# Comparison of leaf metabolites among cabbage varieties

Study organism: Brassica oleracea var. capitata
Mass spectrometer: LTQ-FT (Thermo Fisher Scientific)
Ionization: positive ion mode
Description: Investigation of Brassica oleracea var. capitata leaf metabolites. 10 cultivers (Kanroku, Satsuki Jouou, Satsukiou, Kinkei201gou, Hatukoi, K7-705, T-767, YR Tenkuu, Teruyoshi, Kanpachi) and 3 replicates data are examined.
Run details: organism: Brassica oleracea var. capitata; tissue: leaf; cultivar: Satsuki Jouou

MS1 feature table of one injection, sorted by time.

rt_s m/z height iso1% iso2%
6 611.263 1.0e4 - -
12 1116.055 1.1e4 - -
15 236.180 1.2e4 - -
15 818.872 1.1e4 - -
15 1118.654 7.8e3 - -
19 810.340 4.4e4 83 -
19 812.421 3.8e4 - -
19 541.282 3.5e4 - -
19 811.440 3.1e4 - -
19 810.956 3.0e4 - -
19 1101.633 3.0e4 - -
19 380.032 3.0e4 - -
19 1362.767 2.5e4 - -
19 307.989 2.2e4 15 104
19 609.230 2.0e4 - -
19 377.041 2.0e4 - -
19 1120.730 1.7e4 - -
19 308.009 1.1e4 - -
19 810.477 1.1e4 90 -
19 810.823 1.0e4 - -
19 835.412 9.4e3 - -
19 1080.223 8.4e3 210 -
19 1101.559 7.9e3 96 -
19 266.957 7.6e3 - -
26 235.183 2.5e4 - -
26 311.998 1.1e4 - -
38 311.001 3.6e4 - -
44 380.032 3.9e4 - -
44 311.992 3.8e4 - -
44 310.003 3.6e4 22 -
44 810.956 3.4e4 - -
44 541.281 2.5e4 - -
44 570.326 2.5e4 - -
44 818.397 2.5e4 - -
44 1101.616 2.1e4 - -
44 811.878 2.0e4 - -
44 1104.707 2.0e4 - -
44 308.997 2.0e4 - -
44 1080.221 1.8e4 96 -
44 1080.555 1.6e4 - -
44 1101.771 1.5e4 75 -
44 1495.754 1.3e4 - -
44 818.367 1.1e4 - -
44 611.264 1.1e4 - -
44 613.276 9.8e3 - -
44 1361.169 8.9e3 - -
44 378.025 8.8e3 - -
44 1218.471 8.1e3 - -
44 267.946 8.1e3 - -
44 812.402 7.1e3 - -
47 611.301 1.1e4 - -
49 1119.727 3.7e4 - -
49 609.314 2.0e4 - -
49 570.827 1.7e4 - -
49 829.392 1.0e4 - -
49 235.173 7.5e3 - -
50 1360.766 5.4e4 160 -
50 812.423 4.2e4 - -
50 1115.056 4.2e4 40 -
50 641.272 4.0e4 27 -
50 1101.630 3.0e4 71 18
50 834.912 2.6e4 62 -
50 626.281 2.3e4 - -
50 379.039 2.3e4 - -
50 579.271 2.2e4 - -
50 608.275 1.8e4 - -
50 311.005 1.2e4 - -
50 810.978 1.2e4 - -
50 1101.555 1.1e4 - -
50 1218.521 1.1e4 - -
50 819.918 9.7e3 - -
50 381.036 8.4e3 - -
50 306.980 7.8e3 - -
50 378.028 7.6e3 - -
50 1233.552 7.6e3 - -
50 818.938 7.4e3 - -
50 822.412 7.1e3 - -
56 307.989 2.2e4 - -
56 534.937 1.9e4 - -
57 1114.555 3.8e4 89 -
57 834.409 3.1e4 - -
57 269.948 2.7e4 - -
57 1080.888 2.4e4 - -
57 608.274 2.4e4 - -
57 1219.563 2.3e4 - -
57 657.266 2.0e4 - -
57 1362.766 1.8e4 - -
57 810.978 1.2e4 - -
57 540.594 1.1e4 - -
57 1141.659 1.0e4 - -
57 1102.555 9.9e3 - -
57 1122.547 9.7e3 111 -
57 1361.168 9.4e3 - -
57 265.956 9.3e3 - -
57 1125.616 8.5e3 - -
57 312.991 8.0e3 - -
59 312.999 9.4e3 - -
69 1362.265 3.2e4 - -
69 380.032 2.5e4 - -
69 821.407 2.0e4 - -
